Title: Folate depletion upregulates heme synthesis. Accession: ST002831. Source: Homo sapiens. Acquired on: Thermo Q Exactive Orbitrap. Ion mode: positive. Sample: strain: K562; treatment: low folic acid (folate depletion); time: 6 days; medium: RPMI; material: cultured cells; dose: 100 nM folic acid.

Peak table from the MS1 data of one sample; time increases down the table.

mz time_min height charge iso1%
505.960 12.32 5.3e5 - -
353.003 12.32 2.4e5 - -
521.939 12.32 1.6e5 - -
606.085 12.32 1.5e5 - -
507.962 12.32 1.0e5 - -
287.087 12.35 1.4e5 - -
298.187 12.35 1.4e5 - -
328.075 12.42 1.1e5 - -
306.093 12.42 1.1e5 - -
360.093 12.46 2.7e5 1 18
337.017 12.50 3.6e5 - -
332.061 12.50 3.4e5 - -
314.048 12.50 1.5e5 - -
352.991 12.50 1.3e5 - -
189.160 12.53 1.3e6 1 10
407.046 12.53 1.2e5 - -
315.035 12.57 1.4e6 1 13
424.073 12.57 5.8e5 1 18
424.102 12.57 4.1e5 1 16
210.040 12.57 2.7e5 - -
429.028 12.57 1.4e5 - -
434.087 12.57 1.0e5 - -
369.250 12.68 4.7e5 - -
241.118 12.68 3.5e5 - -
340.063 12.72 3.9e5 1 8
185.129 12.72 2.1e5 2 24
144.982 12.72 1.6e5 - -
218.114 12.72 1.1e5 - -
230.114 12.72 1.1e5 - -
306.076 12.75 5.4e5 1 10
125.071 12.75 4.3e5 - -
259.129 12.75 2.3e5 - -
328.057 12.75 1.2e5 - -
170.093 12.75 9.4e4 - -
933.834 12.79 1.5e5 - -
884.683 12.79 1.4e5 - -
115.087 12.83 6.4e5 - -
390.959 12.83 2.7e5 - -
179.129 12.83 2.1e5 - -
933.611 12.83 1.8e5 3 84
988.469 12.83 1.4e5 - -
97.029 12.83 1.1e5 - -
70.065 12.83 1.0e5 - -
372.035 12.86 3.4e5 - -
988.646 12.86 3.2e5 - -
412.941 12.86 1.3e5 - -
422.093 12.86 1.0e5 - -
357.250 12.90 3.9e5 1 20
988.587 12.90 2.5e5 - -
933.722 12.90 2.2e5 - -
988.704 12.90 2.2e5 - -
988.764 12.90 1.9e5 - -
934.113 12.90 1.1e5 - -
161.092 12.90 1.1e5 - -
148.061 12.94 1.2e6 - -
258.110 12.94 7.2e5 - -
114.066 12.94 6.9e5 - -
405.010 12.94 5.8e5 - -
129.066 12.94 4.1e5 - -
132.066 12.94 3.8e5 - -
598.069 12.94 2.3e5 - -
84.045 12.94 1.9e5 - -
603.025 12.94 1.5e5 - -
221.113 12.94 1.2e5 - -
335.145 12.94 1.1e5 - -
422.036 12.94 1.1e5 - -
523.999 12.97 1.3e6 1 13
339.264 12.97 3.6e5 1 23
933.778 12.97 2.2e5 - -
988.528 12.97 1.9e5 - -
545.966 13.01 3.1e5 1 26
393.078 13.01 3.0e5 1 14
561.945 13.01 1.6e5 - -
563.978 13.01 1.5e5 - -
398.033 13.01 9.6e4 - -
988.823 13.04 1.5e5 - -
884.631 13.04 1.4e5 - -
494.108 13.04 1.3e5 - -
988.882 13.04 1.3e5 - -
376.051 13.04 1.2e5 - -
455.082 13.12 8.4e5 1 15
144.102 13.12 4.9e5 - -
243.158 13.12 3.0e5 2 24
933.667 13.12 1.8e5 - -
477.064 13.12 1.6e5 - -
933.889 13.12 1.4e5 - -
988.412 13.12 9.5e4 - -
161.129 13.15 9.5e5 1 8
157.170 13.15 5.5e5 - -
933.945 13.15 1.4e5 - -
185.092 13.19 1.8e5 - -
229.118 13.23 2.2e5 - -
72.081 13.23 2.0e5 - -
137.065 13.23 1.0e5 - -
464.097 13.23 9.4e4 - -
660.057 13.26 3.7e5 - -
988.825 13.26 9.5e4 - -
714.476 13.30 5.6e5 - -
612.981 13.30 1.5e5 - -
779.246 13.30 1.0e5 - -
129.139 13.34 7.6e5 1 8
155.082 13.34 4.5e5 - -
660.134 13.34 2.4e5 - -
189.087 13.34 1.8e5 - -
659.595 13.41 4.1e5 - -
659.980 13.45 4.5e5 - -
779.792 13.45 3.4e5 - -
659.517 13.45 2.1e5 - -
952.633 13.45 1.5e5 - -
714.810 13.48 1.0e6 - -
659.826 13.48 8.5e5 - -
659.749 13.48 7.4e5 - -
714.894 13.48 6.8e5 - -
137.066 13.48 4.2e5 - -
714.394 13.48 3.2e5 - -
857.470 13.48 2.1e5 - -
715.145 13.48 1.8e5 - -
952.521 13.48 1.5e5 - -
137.078 13.48 1.5e5 - -
714.643 13.52 1.1e6 - -
714.560 13.52 1.1e6 - -
714.727 13.52 1.0e6 - -
612.695 13.52 6.4e5 - -
289.139 13.52 6.3e5 1 14
779.611 13.52 6.0e5 - -
714.978 13.52 5.2e5 - -
779.702 13.52 5.1e5 - -
779.519 13.52 4.6e5 - -
137.077 13.52 4.3e5 - -
715.061 13.52 3.6e5 - -
612.838 13.52 3.3e5 - -
779.884 13.52 2.8e5 - -
857.370 13.52 1.9e5 - -
137.028 13.52 1.5e5 - -
952.411 13.52 1.5e5 - -
330.073 13.52 1.1e5 - -
212.056 13.52 9.6e4 - -
304.066 13.55 9.3e5 1 14
360.033 13.55 9.1e5 - -
234.077 13.55 7.3e5 1 6
659.672 13.55 7.1e5 - -
659.903 13.55 6.8e5 - -
367.135 13.55 5.6e5 1 12
366.041 13.55 4.4e5 1 10
612.767 13.55 4.3e5 - -
779.428 13.55 4.0e5 - -
276.071 13.55 3.3e5 - -
286.056 13.55 3.1e5 - -
555.147 13.55 2.9e5 - -
665.129 13.55 2.9e5 - -
612.552 13.55 2.7e5 2 65
612.909 13.55 2.4e5 - -
250.051 13.55 2.0e5 - -
715.226 13.55 1.7e5 - -
857.572 13.55 1.6e5 - -
194.045 13.55 1.5e5 - -
388.023 13.55 1.5e5 - -
261.121 13.55 1.4e5 - -
258.061 13.55 1.3e5 - -
660.211 13.55 1.3e5 - -
382.006 13.55 1.1e5 - -
138.068 13.59 4.3e5 - -
612.624 13.59 3.2e5 - -
316.188 13.59 1.4e5 - -
779.975 13.59 1.3e5 - -
137.067 13.63 3.9e5 - -
137.064 13.63 1.6e5 - -
137.114 13.63 1.3e5 - -
255.098 13.63 1.0e5 - -
203.053 13.63 9.6e4 - -
215.103 13.66 1.3e5 - -
779.337 13.70 1.9e5 - -
137.028 13.70 1.1e5 - -
137.067 13.81 2.1e5 - -
571.982 13.92 1.3e5 - -
317.062 13.95 4.2e5 1 14
84.081 13.95 2.7e5 - -
129.102 13.95 2.4e5 - -
660.056 13.95 1.6e5 - -
225.053 13.95 9.9e4 - -
358.201 13.95 9.8e4 - -
155.127 13.99 7.5e5 - -
137.104 13.99 4.2e5 - -
169.095 13.99 2.5e5 - -
191.077 13.99 2.1e5 - -
612.766 13.99 1.2e5 - -
613.053 13.99 1.0e5 - -
175.072 14.21 1.2e5 - -
129.139 14.32 9.1e5 - -
245.113 14.39 1.8e5 - -
175.110 14.43 6.1e5 - -
218.187 14.43 4.7e5 - -
70.065 14.43 2.7e5 - -
109.101 14.43 1.1e5 - -
175.126 14.46 5.9e5 - -
157.109 14.46 2.9e5 - -
714.893 14.46 2.6e5 - -
119.086 14.50 1.6e5 - -
175.111 14.54 1.2e6 - -
114.066 14.54 5.9e5 - -
147.077 14.54 4.3e5 - -
175.107 14.54 2.0e5 - -
179.091 14.54 1.7e5 - -
305.134 14.54 1.3e5 - -
659.670 14.54 1.0e5 - -
130.098 14.57 1.5e6 1 4
349.231 14.57 1.2e6 1 13
116.071 14.57 9.4e5 - -
129.139 14.57 9.2e5 - -
393.195 14.57 2.7e5 - -
219.109 14.57 2.3e5 - -
241.065 14.57 1.5e5 - -
179.107 14.57 1.5e5 - -
237.196 14.57 1.4e5 - -
253.096 14.57 1.3e5 - -
197.101 14.61 1.2e6 1 9
386.207 14.61 1.0e6 1 12
219.083 14.61 7.2e5 - -
371.213 14.61 5.7e5 1 16
157.109 14.61 3.3e5 - -
175.136 14.61 1.4e5 - -
114.103 14.61 1.3e5 - -
409.160 14.61 1.2e5 - -
238.115 14.61 1.1e5 - -
175.099 14.61 1.0e5 - -
252.997 14.61 9.7e4 - -
82.014 14.61 9.5e4 - -
213.075 14.61 9.5e4 - -
235.048 14.65 1.9e5 - -
254.092 14.65 1.7e5 - -
213.066 14.65 1.4e5 - -
415.177 14.65 1.1e5 - -
621.569 14.65 1.1e5 - -
175.133 14.68 1.8e5 - -
184.124 14.68 1.6e5 - -
175.093 14.68 1.1e5 - -
131.129 14.68 1.0e5 - -
195.102 14.68 9.4e4 - -
175.130 14.72 2.8e5 - -
175.057 14.72 2.7e5 - -
215.223 14.72 2.0e5 - -
119.090 14.72 1.8e5 - -
175.128 14.75 7.3e5 - -
175.182 14.75 1.5e5 - -
714.477 14.79 1.4e5 - -
252.164 14.83 2.8e5 - -
710.077 14.83 1.0e5 - -
175.113 14.86 4.3e5 - -
714.644 14.86 1.3e5 - -
420.332 14.90 1.1e5 - -
129.139 14.94 8.8e5 - -
139.018 15.01 1.2e5 - -
175.113 15.12 1.4e5 - -
129.139 15.67 7.8e5 - -
163.072 15.67 1.1e5 - -
74.097 15.70 9.1e5 1 6
128.954 15.70 5.9e5 - -
284.197 15.70 9.5e4 - -
119.086 15.77 1.2e5 - -
136.950 15.99 1.1e5 - -
156.077 16.21 1.1e5 - -
119.082 16.69 1.6e5 - -
119.086 16.69 1.0e5 - -
129.139 16.94 8.8e5 - -
374.904 17.27 1.7e5 - -
147.077 17.34 5.1e5 - -
74.097 17.42 1.1e6 1 4
129.139 17.60 7.8e5 - -
128.954 17.63 6.4e5 - -
119.086 17.71 1.2e5 - -
128.954 17.78 7.0e5 - -
233.968 17.82 1.0e5 - -
143.040 17.93 3.6e5 - -
141.139 17.93 1.5e5 - -
128.954 18.00 8.3e5 - -
119.086 18.00 1.4e5 - -
89.107 18.07 2.2e5 - -
159.169 18.11 4.0e5 - -
120.024 18.18 1.1e5 - -
128.954 18.29 1.1e6 - -
296.926 18.29 1.7e5 - -
135.077 18.36 2.5e5 - -
119.086 18.40 1.1e5 - -
105.066 18.47 1.3e5 - -
102.013 18.51 1.6e5 - -
218.949 18.58 1.1e5 - -
75.055 18.62 3.0e5 - -
250.051 18.69 1.3e5 - -
414.850 18.69 1.3e5 - -
166.975 18.80 1.6e5 - -
317.192 18.84 1.2e5 - -
128.948 18.87 7.5e5 - -
128.946 18.87 4.7e5 - -
130.958 18.91 1.3e6 - -
316.188 18.91 5.9e5 - -
286.928 18.91 1.6e5 - -
194.115 18.91 1.0e5 - -
212.033 18.94 5.2e5 - -
128.914 18.94 4.7e5 - -
572.805 18.94 3.1e5 - -
593.831 18.94 2.1e5 - -
319.904 18.94 2.0e5 - -
897.755 18.94 1.9e5 - -
119.086 18.94 1.9e5 - -
520.341 18.94 1.4e5 - -
159.117 18.94 1.1e5 - -
140.068 18.94 1.1e5 - -
541.820 18.98 1.2e6 - -
393.864 18.98 1.2e6 - -
804.759 18.98 9.8e5 - -
561.829 18.98 8.7e5 - -
413.860 18.98 7.5e5 - -
539.848 18.98 6.8e5 - -
526.884 18.98 6.3e5 - -
738.812 18.98 6.2e5 1 19
760.794 18.98 5.7e5 - -
716.830 18.98 5.7e5 - -
665.821 18.98 5.3e5 - -
906.777 18.98 5.0e5 - -
707.811 18.98 4.6e5 - -
455.865 18.98 4.4e5 - -
212.936 18.98 4.4e5 - -
771.785 18.98 4.1e5 - -
274.898 18.98 3.7e5 - -
848.721 18.98 3.4e5 - -
274.925 18.98 3.3e5 - -
813.776 18.98 3.2e5 - -
711.756 18.98 3.2e5 - -
780.803 18.98 2.8e5 - -
308.886 18.98 2.6e5 - -
990.757 18.98 2.4e5 - -
864.785 18.98 2.4e5 - -
932.703 18.98 2.1e5 - -
162.929 18.98 2.1e5 - -
910.720 18.98 2.0e5 - -
371.882 18.98 1.9e5 - -
464.858 18.98 1.8e5 - -
689.774 18.98 1.7e5 - -
317.916 18.98 1.3e5 - -
720.775 19.02 1.5e6 1 12
358.893 19.02 1.5e6 - -
764.739 19.02 1.2e6 - -
420.867 19.02 1.2e6 - -
499.828 19.02 1.1e6 - -
354.895 19.02 1.0e6 - -
742.758 19.02 8.4e5 - -
466.856 19.02 7.8e5 - -
632.848 19.02 7.7e5 - -
488.839 19.02 7.3e5 - -
477.847 19.02 7.1e5 - -
605.793 19.02 6.7e5 - -
497.856 19.02 6.0e5 - -
822.794 19.02 5.9e5 - -
656.802 19.02 5.8e5 - -
667.793 19.02 5.7e5 - -
687.802 19.02 5.5e5 - -
749.802 19.02 4.5e5 - -
625.787 19.02 4.3e5 - -
791.793 19.02 3.9e5 - -
398.885 19.02 3.3e5 - -
800.812 19.02 3.3e5 - -
793.766 19.02 3.0e5 - -
833.786 19.02 2.9e5 - -
802.785 19.02 2.8e5 - -
855.766 19.02 2.8e5 - -
875.774 19.02 2.6e5 - -
817.721 19.02 2.5e5 - -
837.723 19.02 2.4e5 - -
727.821 19.02 2.4e5 - -
674.838 19.02 2.3e5 - -
846.748 19.02 2.3e5 - -
954.683 19.02 2.2e5 - -
769.811 19.02 1.8e5 - -
700.767 19.02 1.8e5 - -
811.803 19.02 1.7e5 - -
444.851 19.02 1.3e5 - -
420.319 19.02 1.3e5 - -
84.081 19.02 9.8e4 - -
70.754 19.02 9.7e4 - -
464.883 19.05 1.4e6 - -
654.830 19.05 1.4e6 1 12
782.775 19.05 1.2e6 1 11
698.766 19.05 1.2e6 - -
466.842 19.05 1.1e6 - -
519.840 19.05 9.6e5 - -
581.839 19.05 9.0e5 - -
360.878 19.05 9.0e5 - -
128.960 19.05 7.5e5 - -
826.740 19.05 7.0e5 - -
623.829 19.05 6.5e5 - -
548.866 19.05 6.1e5 - -
718.803 19.05 6.0e5 - -
550.839 19.05 6.0e5 - -
634.820 19.05 5.6e5 - -
128.992 19.05 5.3e5 - -
413.874 19.05 5.2e5 - -
740.785 19.05 5.0e5 - -
234.906 19.05 4.8e5 - -
274.895 19.05 4.4e5 - -
928.759 19.05 4.4e5 - -
